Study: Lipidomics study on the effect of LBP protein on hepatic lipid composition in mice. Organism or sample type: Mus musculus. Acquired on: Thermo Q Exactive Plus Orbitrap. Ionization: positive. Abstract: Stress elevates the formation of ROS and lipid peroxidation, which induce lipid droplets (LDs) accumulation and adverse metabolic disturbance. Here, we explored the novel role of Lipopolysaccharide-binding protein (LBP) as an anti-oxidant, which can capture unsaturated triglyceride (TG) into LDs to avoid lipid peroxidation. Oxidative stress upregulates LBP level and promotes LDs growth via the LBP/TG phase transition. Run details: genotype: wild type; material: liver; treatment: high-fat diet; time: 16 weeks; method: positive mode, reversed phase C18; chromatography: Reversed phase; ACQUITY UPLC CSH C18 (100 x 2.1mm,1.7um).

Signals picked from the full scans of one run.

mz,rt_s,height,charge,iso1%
207.8965,476,9.7e4,-,-
341.2702,476,9.1e4,-,-
323.1863,476,9.0e4,-,-
239.2015,476,8.4e4,-,-
553.3916,478,6.8e5,1,39
784.4891,478,5.7e5,-,-
852.8032,478,2.3e5,1,74
857.7593,478,1.8e5,-,-
882.7615,478,1.5e5,-,-
914.5247,478,1.4e5,-,-
434.7633,478,1.1e5,-,-
271.1550,478,1.0e5,-,-
460.3655,478,1.0e5,-,-
469.3542,478,9.5e4,-,-
937.5305,478,9.4e4,-,-
518.3711,478,9.0e4,-,-
818.5128,479,6.6e5,1,59
840.5766,479,5.8e5,1,42
870.5265,479,5.7e5,1,51
842.5920,479,3.5e5,1,35
845.5334,479,2.1e5,-,-
774.5665,479,1.8e5,-,-
839.6062,479,1.4e5,-,-
275.2018,479,1.3e5,-,-
233.1910,479,1.1e5,-,-
232.1169,479,1.1e5,-,-
279.1967,479,9.7e4,-,-
217.1962,479,9.7e4,-,-
287.2419,479,8.7e4,-,-
269.1393,479,7.4e4,-,-
424.3652,479,7.3e4,-,-
826.5388,480,1.5e6,1,58
929.5161,480,1.0e6,1,59
930.6084,480,4.7e5,1,57
923.5012,480,3.3e5,1,73
842.5130,480,2.6e5,1,66
991.4869,480,2.3e5,-,-
997.5023,480,2.2e5,-,-
894.5267,480,1.9e5,-,-
939.4697,480,1.5e5,-,-
742.5410,480,1.5e5,-,-
447.3489,480,1.1e5,-,-
257.1395,480,1.1e5,-,-
239.1653,480,9.3e4,-,-
226.1810,480,8.0e4,-,-
311.1860,480,7.7e4,-,-
283.2643,480,7.7e4,-,-
586.5435,480,7.6e4,-,-
888.5092,480,7.4e4,-,-
376.2709,480,7.3e4,-,-
752.5232,482,1.3e6,1,50
301.5447,482,2.3e5,-,-
768.4981,482,2.1e5,-,-
342.3006,482,9.0e4,-,-
550.8774,482,7.7e4,-,-
857.5182,485,1.5e6,1,46
806.4997,485,1.1e6,1,49
835.5360,485,8.8e5,1,59
879.5000,485,5.9e5,1,44
569.3864,485,5.7e5,-,-
880.5894,485,3.2e5,1,50
564.4313,485,2.4e5,-,-
941.4708,485,1.8e5,-,-
822.4644,485,1.7e5,-,-
482.4073,485,1.4e5,-,-
947.4880,485,1.4e5,1,58
844.4458,485,1.1e5,-,-
228.1060,485,9.7e4,-,-
496.4228,485,7.3e4,-,-
236.1685,485,7.1e4,-,-
370.3327,485,7.1e4,-,-
828.4808,486,4.2e5,1,57
876.8028,486,3.4e5,-,-
874.7896,486,2.9e5,1,73
850.4598,486,1.6e5,1,46
848.7721,486,1.1e5,-,-
814.5387,488,3.8e5,-,-
850.2549,489,1.6e6,1,76
832.5158,489,1.4e5,-,-
610.5435,489,8.0e4,-,-
878.5785,490,1.4e6,1,56
883.5345,490,7.2e5,-,-
810.5311,490,5.0e5,1,56
905.5165,490,2.5e5,-,-
836.4971,490,2.0e5,-,-
815.6053,490,1.9e5,-,-
840.5086,490,1.8e5,1,66
231.1237,490,1.4e5,-,-
915.5216,490,1.1e5,-,-
856.5886,492,1.4e6,1,48
601.5224,492,1.2e6,1,39
794.5128,492,8.8e5,1,37
861.5529,492,5.9e5,1,35
804.0484,492,4.3e5,-,-
926.5232,492,2.9e5,-,-
269.2485,492,1.4e5,-,-
766.5420,492,1.3e5,-,-
329.3256,492,1.0e5,-,-
371.2809,492,1.0e5,-,-
323.2230,492,1.0e5,-,-
237.2223,492,1.0e5,-,-
980.2829,492,9.4e4,-,-
280.0979,492,9.0e4,-,-
294.2436,492,8.9e4,-,-
339.2540,492,8.8e4,-,-
255.1967,492,8.8e4,-,-
299.1864,492,8.4e4,-,-
253.1445,492,8.3e4,-,-
249.1495,492,8.2e4,-,-
247.1700,492,7.4e4,-,-
201.6398,493,1.6e6,-,-
829.0569,493,1.2e6,-,-
711.5444,493,1.0e6,1,40
201.6458,493,8.6e5,-,-
201.8906,493,8.3e5,-,-
890.5249,493,5.8e5,1,66
1612.1380,493,5.7e5,-,-
964.5306,493,5.6e5,1,64
865.6210,493,5.4e5,1,42
886.5134,493,4.8e5,1,68
422.7633,493,4.5e5,-,-
958.5136,493,4.3e5,1,26
201.8966,493,4.1e5,-,-
913.5314,493,3.7e5,-,-
850.6098,493,3.5e5,-,-
864.6261,493,3.2e5,-,-
906.5004,493,2.4e5,-,-
948.5029,493,2.4e5,-,-
810.5042,493,2.4e5,-,-
1026.5013,493,2.3e5,-,-
974.4858,493,1.8e5,-,-
202.1416,493,1.8e5,-,-
223.1701,493,1.8e5,-,-
629.5575,493,1.7e5,-,-
1042.4730,493,1.5e5,-,-
267.2328,493,1.5e5,-,-
255.1600,493,1.5e5,-,-
211.1337,493,1.3e5,-,-
285.2434,493,1.2e5,-,-
663.4567,493,1.2e5,-,-
230.1760,493,1.1e5,-,-
325.2023,493,1.1e5,-,-
399.3487,493,1.0e5,-,-
288.2544,493,1.0e5,-,-
301.1658,493,9.7e4,-,-
272.2309,493,9.4e4,-,-
803.5442,494,1.3e6,-,-
818.5723,494,1.2e6,1,59
721.5882,494,4.5e5,1,58
815.5451,494,3.3e5,-,-
826.0479,494,2.4e5,-,-
912.5161,494,2.1e5,-,-
314.2785,494,1.8e5,-,-
265.2173,494,1.7e5,-,-
1032.5188,494,1.6e5,1,86
243.1240,494,1.4e5,-,-
297.2073,494,1.4e5,-,-
345.2648,494,1.4e5,-,-
237.1860,494,1.4e5,-,-
264.1967,494,1.3e5,-,-
502.3760,494,1.3e5,-,-
209.1545,494,1.1e5,-,-
274.1661,494,1.1e5,-,-
268.1997,494,1.0e5,-,-
381.3167,494,1.0e5,-,-
239.1289,494,8.8e4,-,-
208.1342,494,8.5e4,-,-
818.5119,496,3.5e5,1,61
833.5907,496,3.0e5,-,-
300.1457,496,2.5e5,-,-
871.5307,496,2.2e5,-,-
612.5594,496,1.9e5,-,-
840.5552,496,1.8e5,1,68
210.1345,496,1.7e5,-,-
613.1863,496,1.6e5,-,-
516.3921,496,1.6e5,-,-
438.3809,496,1.4e5,-,-
468.3915,496,1.3e5,-,-
223.1340,496,1.0e5,-,-
330.3015,496,9.8e4,-,-
760.4910,497,1.0e6,1,48
782.4743,497,3.5e5,-,-
881.7592,497,1.0e5,-,-
853.8086,497,1.0e5,-,-
842.5946,499,6.2e5,1,55
844.4487,499,9.4e4,-,-
762.5104,500,1.8e6,1,47
575.5059,501,1.7e6,1,42
764.5486,501,1.7e6,1,45
769.5030,501,1.2e6,1,44
791.4843,501,5.2e5,-,-
747.5211,501,4.7e5,1,50
878.5779,503,1.1e6,1,56
601.5223,503,9.3e5,1,42
883.5360,503,6.4e5,1,47
810.5796,503,3.4e5,-,-
906.5198,503,1.3e5,-,-
307.1916,503,1.2e5,-,-
239.1651,503,9.7e4,-,-
239.2015,503,7.6e4,-,-
